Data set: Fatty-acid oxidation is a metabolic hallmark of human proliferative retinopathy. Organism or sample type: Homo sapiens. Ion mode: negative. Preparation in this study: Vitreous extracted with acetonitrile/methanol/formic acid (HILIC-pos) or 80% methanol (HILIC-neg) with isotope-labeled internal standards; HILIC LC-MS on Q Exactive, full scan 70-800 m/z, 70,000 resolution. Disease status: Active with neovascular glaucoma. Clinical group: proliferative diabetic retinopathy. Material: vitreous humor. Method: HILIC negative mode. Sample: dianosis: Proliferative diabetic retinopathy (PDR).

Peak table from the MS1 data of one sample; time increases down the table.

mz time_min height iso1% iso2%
172.966 9.28 4.0e5 - -
175.051 9.28 1.3e5 - -
156.001 9.29 1.9e5 - -
352.038 9.29 1.7e5 - -
115.004 9.29 3.3e5 - -
177.040 9.30 6.7e5 8 -
135.030 9.30 3.4e5 - -
71.014 9.30 1.4e5 - -
105.019 9.31 1.1e6 - -
117.019 9.31 3.4e5 - -
142.020 9.32 2.7e5 - -
95.980 9.33 5.2e5 - -
115.004 9.33 3.5e5 - -
142.020 9.33 2.6e5 - -
313.931 9.33 2.2e5 - -
172.952 9.34 3.5e5 - -
235.921 9.34 1.3e5 - -
286.912 9.34 1.3e5 - -
105.019 9.34 1.2e6 - -
155.947 9.34 8.5e5 - -
172.950 9.34 3.8e5 - -
136.991 9.34 3.4e5 - -
108.996 9.35 5.9e5 - -
212.065 9.35 2.8e5 - -
116.929 9.35 6.9e5 - -
325.019 9.35 1.4e5 - -
127.001 9.36 1.4e5 - -
293.945 9.37 2.2e5 19 -
108.996 9.39 6.3e5 - -
89.024 9.39 1.4e6 - -
175.036 9.40 1.3e5 - -
401.078 9.40 1.2e6 24 -
105.019 9.42 1.1e6 - -
116.929 9.42 6.8e5 - -
176.043 9.44 8.8e5 - -
116.929 9.44 5.9e5 - -
142.020 9.46 2.7e5 - -
95.980 9.47 4.5e5 - -
345.014 9.47 1.9e5 - -
371.869 9.47 1.4e5 - -
116.929 9.48 6.2e5 - -
172.950 9.48 3.6e5 - -
135.030 9.48 3.0e5 - -
142.020 9.48 2.4e5 - -
156.991 9.48 1.9e5 - -
312.987 9.48 1.8e5 - -
175.035 9.48 1.3e5 - -
430.836 9.48 1.3e5 - -
115.004 9.49 3.2e5 - -
117.019 9.49 3.1e5 - -
212.086 9.49 2.6e5 - -
142.020 9.50 2.7e5 - -
234.929 9.50 1.9e5 - -
143.743 9.50 1.2e5 - -
172.964 9.51 3.9e5 - -
312.899 9.51 2.5e5 - -
108.996 9.51 5.7e5 - -
213.074 9.51 1.9e5 - -
212.067 9.52 2.1e5 - -
234.976 9.52 1.7e5 - -
172.950 9.52 3.4e5 - -
294.943 9.52 1.6e5 - -
95.980 9.53 5.0e5 - -
71.014 9.54 1.3e5 - -
131.035 9.54 1.8e5 - -
410.083 9.54 1.6e5 - -
129.019 9.55 8.0e5 - -
205.035 9.56 6.5e5 - -
172.951 9.56 3.6e5 - -
212.064 9.56 3.4e5 - -
191.005 9.56 2.1e5 - -
127.001 9.56 1.2e5 - -
85.029 9.58 1.0e6 - -
191.037 9.58 1.9e5 - -
168.999 9.58 1.2e5 - -
191.010 9.58 1.5e6 - -
191.008 9.58 5.4e5 - -
85.029 9.59 1.2e6 - -
191.034 9.59 4.4e5 - -
130.023 9.60 1.5e5 - -
390.255 9.60 1.4e5 - -
147.030 9.60 6.2e5 - -
294.994 9.60 2.0e5 - -
113.013 9.60 1.9e5 - -
174.013 9.61 4.7e5 12 -
85.029 9.61 1.4e6 - -
154.999 9.61 4.8e5 - -
130.999 9.62 4.2e5 - -
156.944 9.62 3.8e5 - -
236.992 9.62 1.6e5 - -
88.012 9.63 1.6e5 - -
288.988 9.63 1.5e5 - -
213.002 9.63 3.1e5 - -
212.084 9.64 2.1e5 - -
85.029 9.64 1.5e6 - -
218.006 9.64 1.7e5 - -
191.032 9.65 8.0e5 - -
111.013 9.65 1.5e5 - -
364.239 9.65 1.3e5 - -
127.001 9.66 1.4e5 - -
130.087 9.66 1.3e5 - -
174.993 9.67 2.1e5 - -
77.970 9.67 1.5e5 - -
73.029 9.67 1.3e5 - -
156.001 9.68 2.3e5 17 -
157.123 9.68 2.1e5 - -
172.950 9.69 3.8e5 - -
95.980 9.70 5.5e5 - -
71.014 9.70 1.3e5 - -
188.971 9.70 1.2e5 - -
89.024 9.71 1.5e6 - -
212.086 9.71 2.7e5 - -
175.051 9.71 1.2e5 - -
286.105 9.71 1.3e5 - -
105.019 9.72 8.7e5 - -
168.963 9.72 1.6e5 - -
103.004 9.72 1.5e5 - -
142.999 9.72 1.4e5 - -
116.929 9.74 4.7e5 - -
195.051 9.75 1.5e5 - -
105.019 9.76 9.0e5 - -
142.020 9.76 2.8e5 - -
254.020 9.76 1.2e5 - -
155.947 9.76 9.3e5 - -
117.019 9.76 4.3e5 - -
172.950 9.76 4.0e5 - -
135.030 9.76 3.1e5 - -
187.973 9.76 1.7e5 - -
408.284 9.76 1.3e5 - -
192.070 9.76 1.2e5 - -
143.743 9.78 1.4e5 - -
108.996 9.78 5.3e5 - -
175.025 9.79 2.3e5 - -
172.950 9.79 4.0e5 - -
177.047 9.82 1.5e5 - -
85.029 9.83 1.0e6 - -
89.024 9.83 1.4e6 - -
142.020 9.83 2.6e5 - -
111.009 9.83 8.9e5 - -
136.991 9.83 3.6e5 - -
313.042 9.83 1.8e5 - -
212.066 9.84 2.4e5 - -
105.019 9.84 8.4e5 - -
89.024 9.87 1.3e6 - -
142.020 9.88 2.5e5 - -
212.066 9.89 2.1e5 - -
142.020 9.90 2.3e5 - -
175.013 9.90 1.4e5 - -
212.084 9.92 2.2e5 - -
89.024 9.93 1.3e6 - -
95.980 9.93 5.2e5 - -
156.991 9.94 1.4e5 - -
274.060 9.95 1.2e5 - -
105.019 9.97 8.3e5 - -
89.024 9.97 1.3e6 - -
172.950 9.98 4.0e5 - -
212.065 9.98 2.6e5 - -
266.046 9.98 2.1e5 - -
89.024 10.00 1.3e6 - -
172.952 10.00 3.6e5 - -
105.019 10.01 8.6e5 - -
365.054 10.02 1.4e5 - -
196.994 10.03 3.2e5 - -
212.086 10.03 2.4e5 - -
142.020 10.03 2.2e5 - -
89.024 10.04 1.3e6 - -
212.067 10.07 2.3e5 - -
105.019 10.08 8.1e5 - -
173.009 10.08 1.5e6 - -
105.019 10.11 8.1e5 - -
172.951 10.11 4.2e5 - -
142.020 10.12 2.3e5 - -
108.996 10.12 3.7e5 - -
172.951 10.12 3.7e5 - -
116.929 10.13 4.4e5 - -
133.014 10.13 1.6e5 - -
410.585 10.14 1.2e5 - -
243.034 10.14 1.3e5 - -
142.020 10.21 2.0e5 - -
116.929 10.21 4.7e5 - -
172.951 10.21 4.6e5 - -
105.019 10.22 7.9e5 - -
173.009 10.22 1.3e6 - -
116.929 10.24 3.9e5 - -
115.004 10.24 3.0e5 - -
212.065 10.26 2.2e5 - -
173.009 10.28 1.3e6 - -
142.020 10.28 2.3e5 - -
291.021 10.28 1.8e5 - -
73.029 10.28 1.2e5 - -
116.929 10.28 4.5e5 - -
176.043 10.29 7.1e5 - -
89.024 10.30 1.5e6 - -
156.991 10.30 1.3e5 - -
243.034 10.30 1.3e5 - -
103.004 10.31 1.4e5 - -
89.024 10.32 1.5e6 - -
95.980 10.32 5.2e5 - -
172.966 10.32 4.8e5 - -
212.086 10.32 2.4e5 - -
172.950 10.33 4.4e5 - -
175.962 10.33 1.2e5 - -
89.024 10.35 1.4e6 - -
89.024 10.42 1.4e6 - -
115.040 10.42 1.2e5 - -
105.019 10.43 7.0e5 - -
142.020 10.43 2.1e5 - -
142.020 10.49 1.8e5 - -
76.970 10.50 1.6e6 - -
105.019 10.52 6.6e5 - -
172.951 10.52 3.9e5 - -
88.988 10.52 1.3e5 - -
175.954 10.52 2.6e5 - -
163.520 10.52 1.3e5 - -
117.019 10.53 2.2e5 - -
212.065 10.53 1.8e5 - -
253.075 10.53 1.6e5 - -
328.047 10.55 8.8e5 18 3
155.947 10.55 8.8e5 - -
119.530 10.55 1.4e5 - -
89.024 10.56 1.3e6 - -
141.525 10.57 1.3e5 - -
173.009 10.58 1.0e6 - -
105.019 10.59 5.9e5 - -
155.947 10.61 9.5e5 - -
172.950 10.62 4.0e5 - -
212.067 10.64 1.4e5 - -
173.961 10.64 1.7e5 - -
89.024 10.64 1.5e6 - -
117.019 10.66 2.1e5 - -
89.024 10.66 1.3e6 - -
213.074 10.66 1.4e5 - -
172.952 10.67 4.1e5 - -
156.999 10.67 1.6e5 - -
142.020 10.67 1.9e5 - -
156.952 10.69 1.3e5 - -
105.019 10.70 5.8e5 - -
299.056 10.70 1.3e5 - -
173.009 10.71 9.6e5 - -
172.950 10.71 4.1e5 - -
212.065 10.71 2.0e5 - -
172.964 10.71 4.3e5 - -
76.970 10.74 1.6e6 - -
88.988 10.74 1.3e5 - -
328.047 10.74 5.6e5 19 -
173.009 10.78 9.1e5 - -
105.019 10.80 5.3e5 - -
95.980 10.81 4.9e5 - -
172.952 10.81 4.6e5 - -
212.085 10.81 1.9e5 - -
172.970 10.81 1.3e5 - -
173.009 10.83 9.1e5 - -
76.970 10.85 1.5e6 - -
247.041 10.87 3.2e5 - -
172.950 10.87 3.9e5 - -
294.943 10.88 2.6e5 - -
173.009 10.88 9.3e5 - -
155.947 10.88 9.0e5 - -
105.019 10.88 5.5e5 - -
249.038 10.88 1.3e5 - -
136.991 10.88 3.9e5 - -
172.970 10.88 1.3e5 - -
142.020 10.91 2.0e5 - -
172.952 10.91 3.8e5 - -
212.067 10.91 1.7e5 - -
213.074 10.91 1.4e5 - -
212.084 10.93 1.9e5 - -
89.024 10.94 1.2e6 - -
325.019 10.94 1.4e5 - -
105.019 10.94 4.9e5 - -
320.063 10.94 1.3e5 - -
173.009 10.97 8.1e5 - -
105.019 10.97 4.4e5 - -
172.951 10.99 3.4e5 - -
89.024 11.00 1.2e6 - -
105.019 11.01 4.9e5 - -
108.996 11.01 1.5e5 - -
212.086 11.02 2.0e5 - -
89.024 11.02 1.3e6 - -
89.024 11.04 1.2e6 - -
213.074 11.04 1.2e5 - -
212.065 11.05 1.8e5 - -
172.950 11.06 3.9e5 - -
89.024 11.08 1.2e6 - -
172.952 11.11 3.8e5 - -
173.009 11.15 7.7e5 9 -
214.969 11.15 2.2e5 - -
212.065 11.15 1.8e5 - -
89.024 11.16 1.2e6 - -
135.030 11.16 1.7e5 - -
232.913 11.16 1.3e5 - -
172.951 11.16 4.3e5 - -
95.980 11.17 5.1e5 - -
120.022 11.17 1.8e5 - -
172.950 11.17 4.6e5 - -
235.921 11.19 1.9e5 - -
236.992 11.20 1.7e5 - -
132.996 11.20 1.6e5 - -
105.019 11.20 4.0e5 - -
172.952 11.21 4.1e5 - -
105.019 11.22 3.8e5 - -
172.966 11.27 4.6e5 - -
88.988 11.27 1.3e5 - -
76.970 11.29 1.6e6 - -
136.991 11.29 3.7e5 - -
155.947 11.29 8.1e5 - -
173.009 11.29 6.2e5 - -
105.019 11.29 3.7e5 - -
172.951 11.30 3.7e5 - -
105.019 11.31 3.2e5 - -
173.009 11.33 7.0e5 - -
76.970 11.33 1.6e6 - -
89.024 11.33 1.2e6 - -
172.951 11.35 3.9e5 - -
105.019 11.36 3.6e5 - -
172.950 11.38 4.0e5 - -
172.952 11.39 3.8e5 - -
76.970 11.40 1.6e6 - -
105.019 11.41 3.8e5 - -
286.912 11.41 2.7e5 - -
213.074 11.41 1.3e5 - -
96.977 11.41 3.6e5 - -
142.017 11.41 1.2e5 - -
155.947 11.43 8.7e5 - -
95.980 11.44 4.9e5 - -
232.937 11.44 1.2e5 - -
212.067 11.48 1.3e5 - -
234.929 11.50 3.0e5 - -
95.980 11.51 4.6e5 - -
210.932 11.54 1.9e5 - -
172.950 11.55 3.7e5 - -
135.030 11.55 1.4e5 - -
172.951 11.60 3.7e5 - -
312.899 11.60 7.8e5 - -
173.009 11.60 5.3e5 - -
95.980 11.60 4.6e5 - -
212.067 11.60 1.3e5 - -
76.970 11.61 1.6e6 - -
311.902 11.61 1.1e6 - -
172.950 11.62 4.2e5 - -
89.024 11.63 1.1e6 - -
172.952 11.64 3.5e5 - -
212.086 11.66 1.6e5 - -
76.970 11.67 1.4e6 - -
293.891 11.67 1.2e6 - -
336.899 11.67 4.3e5 - -
293.945 11.67 3.6e5 - -
232.934 11.67 1.3e5 - -
173.009 11.68 4.8e5 11 -
295.888 11.68 1.5e5 - -
76.970 11.69 1.5e6 - -
172.952 11.73 3.6e5 - -
89.024 11.73 1.2e6 - -
136.991 11.76 3.4e5 - -
115.004 11.76 1.6e5 - -
76.970 11.77 1.4e6 - -
212.065 11.81 1.4e5 - -
76.970 11.82 1.2e6 - -
187.548 11.83 1.7e5 - -
165.051 11.83 3.8e5 - -
76.970 11.84 1.3e6 - -
172.950 11.84 3.6e5 - -
89.024 11.85 1.2e6 - -
209.041 11.85 8.5e5 34 -
187.046 11.85 6.0e5 - -
76.970 11.87 1.2e6 - -
172.952 11.88 3.3e5 - -
136.991 11.91 3.1e5 - -
89.024 11.91 1.1e6 - -
172.950 11.96 3.6e5 - -
76.970 11.96 1.4e6 - -
430.836 11.99 7.9e5 - -
372.866 11.99 5.3e5 - -
76.970 12.02 1.4e6 - -
294.889 12.02 8.0e5 4 2
335.902 12.02 1.2e5 - -
352.858 12.05 5.3e5 - -
88.988 12.05 1.3e5 - -
373.865 12.05 1.3e5 - -
490.802 12.06 2.2e5 - -
142.017 12.06 1.3e5 - -
172.952 12.09 3.7e5 - -
76.970 12.10 1.3e6 - -
431.836 12.10 2.7e5 - -
208.935 12.11 4.2e5 - -
172.950 12.11 4.0e5 - -
89.024 12.12 1.1e6 - -
212.065 12.12 1.4e5 - -
76.970 12.12 1.2e6 - -
172.951 12.13 3.0e5 - -
172.951 12.15 3.5e5 - -
89.024 12.15 1.4e6 - -
172.950 12.17 3.6e5 - -
432.833 12.17 1.9e5 26 -
89.024 12.20 1.5e6 - -
172.950 12.25 3.7e5 - -
89.024 12.25 1.4e6 - -
76.970 12.25 1.2e6 - -
76.970 12.26 1.1e6 - -
371.869 12.28 7.7e5 - -
